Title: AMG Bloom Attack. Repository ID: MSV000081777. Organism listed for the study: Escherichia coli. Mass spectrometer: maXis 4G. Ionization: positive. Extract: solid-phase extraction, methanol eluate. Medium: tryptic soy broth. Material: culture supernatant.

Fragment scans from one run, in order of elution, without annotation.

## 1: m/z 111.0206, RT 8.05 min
97.009;1000  106.015;716  88.003;194  98.007;96  89.004;71  109.017;64  79.001;56  107.008;56
101.011;48  100.010;47  99.003;43  84.000;42

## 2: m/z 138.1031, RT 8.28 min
138.106;1000  121.077;216  95.057;186  97.070;119  121.038;89

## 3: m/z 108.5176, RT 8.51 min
108.515;1000  86.505;500  98.513;361

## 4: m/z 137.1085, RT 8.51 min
137.109;1000  117.963;119  80.943;92  109.077;92

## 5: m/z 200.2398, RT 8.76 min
200.239;1000  160.100;91  147.097;86  155.981;83  132.114;77  182.137;74  140.959;71  153.102;71
171.083;68  181.115;62  90.982;59  134.068;56  173.129;56  82.947;53  173.100;47

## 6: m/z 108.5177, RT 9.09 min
108.080;1000

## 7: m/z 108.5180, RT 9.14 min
108.519;1000  106.013;967  100.511;833

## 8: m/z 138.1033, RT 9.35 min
138.104;1000  81.043;76  121.078;58  80.050;46  80.941;46

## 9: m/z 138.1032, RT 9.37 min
138.104;1000  107.060;59  109.088;59  123.056;56  96.079;51  80.924;49  136.100;44

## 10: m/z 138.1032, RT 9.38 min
138.105;1000  96.055;157  80.948;66  122.082;61  96.080;56  95.056;48

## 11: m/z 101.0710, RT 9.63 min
101.074;1000  101.106;450  101.044;135  100.077;92  100.094;79

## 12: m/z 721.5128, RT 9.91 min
685.440;1000  686.440;232  663.464;153  495.266;99  664.456;97  721.519;95  496.273;78  608.398;51
216.926;48  439.210;46

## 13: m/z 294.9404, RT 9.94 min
158.964;1000  90.977;823  82.946;240  226.952;198  235.241;169  179.982;143  252.151;135  159.170;122
293.138;118  293.182;105  186.140;101  224.104;101  225.143;97  212.119;89  176.059;63  195.144;63
210.127;59  265.147;55

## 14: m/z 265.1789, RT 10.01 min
207.127;1000  206.141;781  148.087;675  165.114;596  124.087;282  166.098;220  83.061;179  208.129;129
107.060;88  125.073;86  84.043;58  165.045;52  84.059;46  128.968;45  142.099;45  149.091;43
194.134;43

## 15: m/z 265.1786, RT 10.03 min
165.115;1000  207.126;975  206.141;839  148.088;835  124.086;317  208.128;266  107.059;120  149.086;104
166.098;95  83.061;91  125.072;80  99.102;63  142.099;61  165.089;57  166.115;57  207.044;55
158.109;54  205.091;53

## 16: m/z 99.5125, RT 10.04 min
97.010;1000  88.005;354  98.007;142

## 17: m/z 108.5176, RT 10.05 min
87.004;1000  96.009;694  105.013;180  106.016;156  95.014;98  86.006;97  98.013;79  97.009;58
88.004;43  78.000;42

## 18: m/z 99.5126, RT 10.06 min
97.009;1000  88.004;370  87.005;220  96.011;181  98.007;138  89.002;94

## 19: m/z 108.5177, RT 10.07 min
96.009;1000  87.004;947  105.014;159  97.010;109  77.998;88  95.013;79  106.014;69  86.006;64
99.015;57

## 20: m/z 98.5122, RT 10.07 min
87.004;1000  96.010;914  97.010;458  88.006;127  78.000;109  95.010;64  92.948;56  79.000;42

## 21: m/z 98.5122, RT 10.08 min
96.010;1000  87.004;977  97.009;94  86.006;88  88.004;73  77.999;69

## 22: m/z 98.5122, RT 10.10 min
96.010;1000  87.004;701  97.009;84  77.999;45  90.949;42

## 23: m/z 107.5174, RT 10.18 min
95.011;1000  96.008;774  86.008;628  87.005;494  95.981;183  97.955;152  98.017;146  89.932;140
88.926;110  98.947;104

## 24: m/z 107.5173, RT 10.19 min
86.006;1000  95.011;797  87.003;443  96.008;309  78.008;171  105.013;134  95.991;114  104.019;94
98.017;89  85.007;81  90.947;69  96.860;45

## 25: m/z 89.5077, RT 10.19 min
87.004;1000

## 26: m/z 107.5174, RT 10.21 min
87.005;1000  86.006;932  95.011;861  96.010;551  77.002;149  98.013;127  99.943;99  81.997;84
77.998;81  89.969;81  90.948;62  97.993;62  88.930;59  88.950;59  104.015;59

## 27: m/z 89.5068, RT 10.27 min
87.004;1000  86.006;56

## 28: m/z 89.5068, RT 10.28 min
87.003;1000  77.998;43

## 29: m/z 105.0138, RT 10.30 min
90.019;1000  79.052;789  103.054;718  99.020;563  97.005;507  96.008;409  81.033;352

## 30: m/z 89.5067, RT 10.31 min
87.004;1000  77.998;67
